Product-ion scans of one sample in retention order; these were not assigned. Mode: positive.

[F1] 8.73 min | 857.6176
strong (>30%): 537.3943 755.4964 756.5051 757.5079 854.5616
medium (5-30%): 139.0891 145.0862 155.8957 157.1182 229.1423 243.1343 245.2852 272.0622 318.1174 340.1544 341.1756 430.3061 494.4362 505.3025 533.3616 583.4177 592.4273 682.9317 728.5131 745.5647 754.1212 754.4945 785.5797 794.0031 797.1862 801.5415 838.0959 853.5660 855.2524 855.5739 855.8477

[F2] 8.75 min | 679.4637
strong (>30%): 677.4500 679.4559
medium (5-30%): 133.1678 161.1222 229.0154 233.1664 239.1580 254.2488 304.3087 417.7200 422.2883 455.1827 455.3271 459.3834 481.2087 494.2496 497.1964 511.2547 528.1199 531.4595 537.3763 540.2961 540.5090 545.3691 566.3004 567.3215 568.3215 570.3144 587.4956 608.3829 620.4150 623.3881 659.4244 676.4188 676.4855 677.3124

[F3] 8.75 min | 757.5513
strong (>30%): 755.4169 757.5518
medium (5-30%): 94.0675 95.0701 115.0795 149.0466 163.0733 181.1004 213.1037 227.1968 241.1597 247.1335 311.9421 319.3321 346.2226 389.2244 401.1888 405.2773 425.3982 438.7856 447.2390 538.3872 541.0277 573.0935 580.3681 592.3248 628.3922 637.5454 644.7974 645.4394 679.4555 713.3985 750.7242 754.1582 754.8306 755.4780

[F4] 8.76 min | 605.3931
strong (>30%): 108.0858 137.1289 167.9897 188.0328 239.1457 242.1528 302.1738 309.2588 345.1865 369.1812 377.8394 458.7949 485.4836 496.3535 498.2932 500.3923 532.3224 537.2287 537.3907 538.3907 538.4017 539.3992 549.4996 558.4702 562.4092 563.4055 563.4534 601.3832 602.3793 602.4503 602.5405 603.4050 605.3961
medium (5-30%): 155.0417 331.3179 383.3101

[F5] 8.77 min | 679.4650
strong (>30%): 679.4603
medium (5-30%): 113.0898 115.0774 163.1497 166.1247 171.1386 205.1433 235.0793 245.2225 247.2181 288.1590 321.3234 339.3506 343.0784 344.0634 383.1427 438.7816 439.2171 453.3546 495.2586 509.2241 511.2538 511.6568 537.3986 538.3875 547.5187 551.3021 551.3395 567.3367 581.7308 603.4156 623.3933 664.9098 676.4398 677.3615 677.4503

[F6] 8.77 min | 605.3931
strong (>30%): 134.0997 150.9577 266.0031 270.1448 271.1501 286.0681 305.1948 413.2212 433.3703 478.2229 490.8487 501.4215 537.3951 538.3992 542.9690 558.3435 565.4295 579.7021 601.4908 602.4821 603.4118
medium (5-30%): 171.0943 173.1074 229.0486 317.2125 447.2981 451.4412 487.3582 529.5710 539.4050 539.4871 566.4475 588.5576 602.2379 603.5138 603.5671

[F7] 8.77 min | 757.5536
strong (>30%): 425.2630 537.3917 757.5504
medium (5-30%): 117.0866 136.0775 137.1103 172.8456 213.0661 217.0940 219.1722 228.2150 254.0713 266.9843 285.1935 355.0589 378.7415 419.3326 420.2133 428.2314 429.2906 504.3091 506.3448 539.3808 591.3712 606.3378 702.4584 709.0200 713.3935 722.5126 751.4554 754.5193 754.5904 755.4784 755.4958 755.6049 755.7827

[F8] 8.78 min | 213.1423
strong (>30%): 112.8867 131.0815 141.0700 142.0675 156.0794 158.1000 171.1052 183.0963 184.0989 185.1214 198.1192 199.1199
medium (5-30%): 144.0809 155.0596 169.0775 170.0831 170.1143 182.0968 196.1088 197.0994 211.1270
weak (<5%): 54.9676

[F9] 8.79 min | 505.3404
strong (>30%): 505.3330
medium (5-30%): 68.9377 121.1046 141.1267 149.1342 158.1099 175.1506 179.1825 180.1081 209.1391 235.2437 242.9402 255.2114 288.2806 293.2217 303.1884 317.3223 338.2259 352.0202 369.4108 389.2402 405.2032 405.2574 429.2616 451.9318 456.4193 463.2907 485.4355 488.1845 497.4406 502.3266 502.3835 503.3173 503.3604 503.3853 503.4402

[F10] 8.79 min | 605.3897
strong (>30%): 537.3939 538.3901 603.3793 605.3947
medium (5-30%): 44.9794 107.0702 148.1095 166.0452 172.1111 191.1735 239.0965 266.3311 281.0643 294.2280 307.2008 315.2057 372.1740 388.2552 390.1517 505.4271 507.3394 520.8001 525.4113 529.5847 531.4000 538.4343 539.3973 540.3842 546.9879 549.0006 549.1545 564.5400 572.8507 602.5560 602.8583 603.4394

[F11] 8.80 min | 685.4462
strong (>30%): 153.0237 170.1246 201.1690 215.1687 312.3008 389.2520 430.4459 537.3962 629.3745 630.3796 631.3644 683.1180 683.4297 683.5291 685.4404
medium (5-30%): 145.0141 167.0521 169.0982 259.2301 260.9216 281.0510 299.0750 309.8717 331.1912 341.0244 349.0504 427.3175 506.3044 513.3643 531.8130 538.3961 585.4907 627.3500 636.4305 682.5824 682.7176

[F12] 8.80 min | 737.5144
strong (>30%): 90.9797 101.0570 158.9599 177.1635 205.0976 221.1123 222.1227 226.9480 233.2029 243.1237 397.4147 467.3134 488.3208 496.3094 569.3881 574.3808 619.3944 626.3833 650.8714 661.2351 667.4011 694.3793 698.9759 699.4338 701.4617 719.4557 734.1088 734.5261 735.1769 735.4942 735.6537 736.0082
medium (5-30%): 137.1335 205.1432 376.1547 629.3406

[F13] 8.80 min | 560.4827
strong (>30%): 111.1153 123.1126 131.0815 157.1030 171.0995 190.1237 195.0900 241.1381 281.7888 282.0729 291.1601 309.3184 310.3028 319.6772 329.2238 331.1876 333.1972 389.0439 393.1609 399.3254 433.1299 440.4215 448.5323 505.2884 515.3911 517.4807 519.3749 552.9482 557.3751 557.4408 557.4830 557.8403 558.3387 558.4939

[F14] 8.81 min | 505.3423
strong (>30%): 111.1196 121.1047 133.0692 135.1181 137.1383 139.0703 149.1051 151.1437 181.9157 188.1067 192.2484 195.0957 206.0309 206.1309 208.1704 223.1117 238.1375 289.7933 331.1045 332.1375 335.9898 337.2203 342.2018 343.1229 350.1819 350.8676 415.2022 417.0129 417.3178 446.3350 463.2525 485.3358 500.6556 502.3983 503.2982 503.4164

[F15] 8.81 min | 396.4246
strong (>30%): 94.0464 114.0889 121.0850 122.0990 123.0420 124.9658 130.1240 130.1581 135.9244 146.0923 160.1109 164.1504 168.0853 173.1206 188.1422 201.1014 203.1500 223.1266 226.1633 230.1797 238.1344 240.1195 240.2922 284.2333 284.2992 285.3181 286.0986 312.1921 321.2380 330.0732 338.2993 339.9523 340.3512 341.3602 380.3199 394.3544

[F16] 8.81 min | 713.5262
strong (>30%): 108.0776 133.0853 137.1104 145.9408 163.0812 168.1008 205.1320 217.2027 227.2031 228.1460 271.1863 319.1333 370.8239 399.3575 477.3879 493.2949 497.2768 513.3062 537.3784 538.3740 539.3996 553.3606 576.0137 625.9157 669.3893 669.4753 670.4167 670.4344 687.4482 688.5236 703.4351 710.8022 710.9296 711.5028 711.6036 712.0019

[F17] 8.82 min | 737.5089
strong (>30%): 136.1122 161.0390 169.0983 226.9751 227.2001 231.1440 233.1697 277.1345 277.1841 317.1666 351.2181 396.4198 397.4150 409.2863 410.7855 427.7417 458.4843 535.2475 538.4136 550.4756 557.3614 621.4175 652.0962 679.3657 693.4572 693.5200 700.7667 706.2938 733.4355 734.4579 735.4857 735.5590 735.5683 737.5017
medium (5-30%): 357.8586 447.3111

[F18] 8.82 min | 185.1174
strong (>30%): 98.9633 111.8951 114.9515 120.0797 129.0637 130.0675 155.0647 156.0767 157.0816 167.0753 170.0881 171.0967 178.7806 181.0818
medium (5-30%): 159.0901 168.0672

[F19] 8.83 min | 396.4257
strong (>30%): 80.0919 110.0981 130.1217 130.1603 144.1383 150.0934 165.1642 173.1126 176.1292 195.1067 197.1190 225.1586 229.1360 253.1532 264.2726 268.1890 271.2255 284.2917 285.2969 286.0375 312.1849 321.1023 321.1665 340.3528 341.3635 394.3340
medium (5-30%): 97.0991 131.1704 174.0934 176.9728 252.1809 296.3279 341.3922 379.3034 394.2273 394.2945

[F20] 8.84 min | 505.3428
strong (>30%): 505.3388
medium (5-30%): 84.0931 133.1082 145.1028 178.9216 179.0893 179.1719 182.0956 187.1089 197.1414 204.7957 217.0090 217.1908 254.2522 292.8130 337.1946 342.8058 353.1527 369.1317 400.2647 404.2404 433.0597 446.2844 450.3045 457.2575 465.3110 467.4039 497.7693 499.2713 501.3503 502.3402 503.0675 503.3370 503.3711 503.4132 503.5184

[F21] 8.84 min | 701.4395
strong (>30%): 228.1434 395.9244 439.1976 645.3610 646.3783 647.3778 699.4345 699.4709
medium (5-30%): 157.1031 158.0950 208.1416 229.1451 268.9881 271.1665 284.0352 299.0476 355.0665 441.1905 442.7805 480.7812 495.8175 497.2798 498.2801 554.3486 565.3444 576.7111 629.3558 637.3146 644.3655 644.4418 648.3809 669.1197 698.1450 698.4553 699.2287 699.4001

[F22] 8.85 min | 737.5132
strong (>30%): 107.9638 117.0866 147.0899 157.0881 158.9657 201.0900 213.1068 226.9540 228.1670 241.2309 243.1264 245.1353 271.1599 336.2268 367.1956 377.2402 416.0460 438.7900 443.2622 462.1949 475.2853 481.2308 502.4427 537.3951 575.0347 643.4592 649.3796 691.4509 701.9733 727.4858 734.5081 735.0206 735.1286 735.4465 735.4911 735.7834

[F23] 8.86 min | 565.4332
strong (>30%): 563.3756
medium (5-30%): 62.9290 122.1011 149.1318 163.0735 176.1055 183.0314 222.1851 231.8616 236.1911 237.0575 257.1420 272.2360 282.2769 289.1465 309.3291 310.3058 311.3135 311.7842 364.2687 369.1433 372.0436 389.3896 430.2686 432.2856 448.2712 495.3347 522.3549 527.4254 550.3448 553.8381 556.3750 562.3982 562.4946 563.7179 565.4329

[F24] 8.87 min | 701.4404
strong (>30%): 644.3639 645.3628 646.3586
medium (5-30%): 118.0837 133.1013 134.0951 137.0171 140.0460 187.0763 227.2060 227.9566 231.1530 307.0894 311.2924 330.1129 350.3495 356.0686 517.2773 557.8406 589.3021 590.3004 601.3069 610.8651 629.3399 638.9136 641.9356 645.5563 647.3627 652.0910 670.4591 677.4913 698.4679 698.5291 699.4586 699.6448 701.4398

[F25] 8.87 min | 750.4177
strong (>30%): 693.3376 709.3696 710.3787 711.3777 712.3781
medium (5-30%): 123.9400 145.0981 162.1345 165.1131 166.1736 215.1426 234.1553 331.1497 370.2109 387.2208 407.1790 455.1916 466.1613 551.0407 604.4136 640.4438 641.3659 649.4762 655.2968 661.0001 673.9215 681.4653 681.7667 691.6343 694.3391 709.4920 725.0027 727.1533 735.7225 736.2138 747.5243

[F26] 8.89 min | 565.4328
strong (>30%): 563.3751
medium (5-30%): 91.0538 95.0663 135.1158 142.9842 163.9821 197.9667 226.9414 246.9774 302.2502 310.3346 311.3156 313.1986 313.3184 352.1475 373.3309 388.3026 393.8799 419.2554 420.4707 433.3085 457.3387 506.3407 521.3685 523.3745 524.1807 527.4119 533.9866 535.4778 542.4409 546.5276 556.3235 561.3861 562.6964 563.0709 565.4330

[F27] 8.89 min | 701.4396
strong (>30%): 355.0630 589.2916 645.3615 646.3784 669.9441
medium (5-30%): 64.0247 117.0889 149.0419 197.2225 207.0320 226.9415 226.9632 237.8581 245.9838 282.0598 289.3293 299.0654 305.1012 309.1157 321.8555 342.3123 357.1587 369.8741 371.1652 391.2772 453.4270 591.2796 643.9545 645.5338 698.0823 698.9239 698.9606 698.9757 699.5807 699.6155 699.8818

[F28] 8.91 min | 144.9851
strong (>30%): 103.9553 115.0496 121.9673 131.9630 133.9593
medium (5-30%): 50.0242 58.9566 105.9536 123.9599 143.0721
weak (<5%): 113.0495

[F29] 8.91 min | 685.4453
strong (>30%): 122.0922 148.9325 160.1082 177.1190 197.1161 225.0510 252.1587 259.1115 271.9830 343.0157 369.2003 383.1231 385.2570 422.9102 461.2965 479.9521 506.3312 534.8142 534.9477 603.6207 619.0872 629.3832 653.0514 653.7433 667.6323 671.5051 679.3777 680.9973 681.6934 682.0104 683.4451 683.5394

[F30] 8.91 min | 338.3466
strong (>30%): 86.1090 97.0657 102.0940 109.1034 111.1090 115.1030 119.0763 120.0839 123.0839 126.0515 131.0723 135.1203 136.1216 150.1274 161.1046 172.1163 175.1163 185.1159 192.1737 200.2018 224.1472 241.1381 261.2528 269.0435 282.1631 284.1156 290.0607 296.1462 323.9079
medium (5-30%): 105.0655 122.0988 164.8497 184.8777 210.9505 256.0100 320.3252

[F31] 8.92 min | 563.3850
strong (>30%): 158.9695 160.9833 184.8805 197.9749 231.2012 264.1075 481.1913 561.3940 561.8807
medium (5-30%): 107.0845 118.8635 129.9265 147.9044 175.9548 182.8940 184.9101 204.1638 216.9167 282.2734 283.2675 293.1808 299.2953 331.8289 357.2072 369.2156 389.3226 403.2365 412.3961 441.9347 449.3587 477.0613 505.3375 515.3051 521.4224 525.8356 560.4663

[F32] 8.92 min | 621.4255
strong (>30%): 129.9832 151.0726 155.0715 170.8626 171.0630 186.9400 240.9622 242.9402 243.7691 247.2525 265.9706 285.7416 331.2165 342.3709 351.3446 358.2235 389.2440 398.1530 400.2406 409.1433 429.2574 471.3707 480.5584 510.2697 537.3995 563.7977 576.3954 578.3249 579.3135 580.3490 605.3823 619.2853 619.4095 619.5181 619.8898 619.9244

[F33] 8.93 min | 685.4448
strong (>30%): 147.0633 159.9799 173.1152 194.1183 213.0022 230.1494 242.0043 243.9557 292.1901 308.1155 343.9121 363.0161 371.1419 428.5075 441.2406 496.2667 497.2725 510.1948 521.2637 525.3384 529.3239 551.3443 553.3275 558.1179 593.9052 602.0475 622.4347 626.9266 629.3931 638.1741 648.4062 649.0095 662.7613 673.8180 683.4529 683.6334

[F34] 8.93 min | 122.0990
strong (>30%): 106.0653 107.0734
medium (5-30%): 48.9128 93.0588 107.9162 108.0734

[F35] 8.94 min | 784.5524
strong (>30%): 122.0963
medium (5-30%): 107.0742 123.0965 124.0869 439.1992 495.2682 496.2896 551.3227 608.3900
weak (<5%): 44.9301 105.9569 157.1080 166.1325 208.0409 215.1454 233.1939 262.9155 285.2810 297.2022 426.3185 440.1905 489.3199 515.8884 607.3782 663.4620 764.2655 773.4430 779.0324 779.5047 782.4692 782.5062

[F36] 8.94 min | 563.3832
strong (>30%): 561.3351 561.3783 563.3763
medium (5-30%): 122.0967 123.1170 135.1180 150.0934 158.9677 165.1667 188.1421 200.9517 204.2492 226.9572 232.9964 265.9610 273.1628 282.2803 337.2603 352.0240 356.3127 358.1635 369.2089 389.2527 430.1901 431.2764 441.2406 487.3909 490.3506 497.2632 515.2692 516.2637 518.0469 544.5099 547.5142 560.4100 560.5137

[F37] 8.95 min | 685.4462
strong (>30%): 384.1442 441.2115 497.2690 553.3369 617.7305 673.8325

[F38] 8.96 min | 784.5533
strong (>30%): 122.0976
medium (5-30%): 107.0736 123.0970 124.0862 495.2688 551.3238 663.4486
weak (<5%): 95.0603 104.9430 439.2043 440.2164 496.2626 552.3313 607.3883 608.4028 782.5194

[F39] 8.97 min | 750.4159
strong (>30%): 685.4340 709.3743 710.3730 711.3752 712.3819
medium (5-30%): 129.9898 158.9743 226.9537 229.1598 251.0882 269.0922 335.0412 387.2005 429.7891 452.2867 467.3086 487.1818 510.3379 510.8416 512.3091 551.3295 555.1541 583.3873 645.6259 653.3222 653.9309 654.3159 686.4471 687.4207 693.3470 694.3422 695.3513 713.3181 713.3730 725.5106 748.4279

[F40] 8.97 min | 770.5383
strong (>30%): 108.0820
medium (5-30%): 64.0517 79.0975 107.0433 109.0779 175.1293 226.9531 227.1996 234.8895 319.2109 387.2319 438.2712 439.1938 439.2814 444.2636 455.2502 473.0841 495.2739 495.8211 497.2654 551.3323 598.4481 608.4511 633.8716 685.4209 686.4295 722.5170 726.3659 727.3635 752.9993 767.5312 768.0269 768.8269
weak (<5%): 72.9402 110.0748 362.9018

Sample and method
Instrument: maXis
Run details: extract: methanol; dose: 10 µM; run type: standard
Dataset: NIH Pharmacologically Active Library
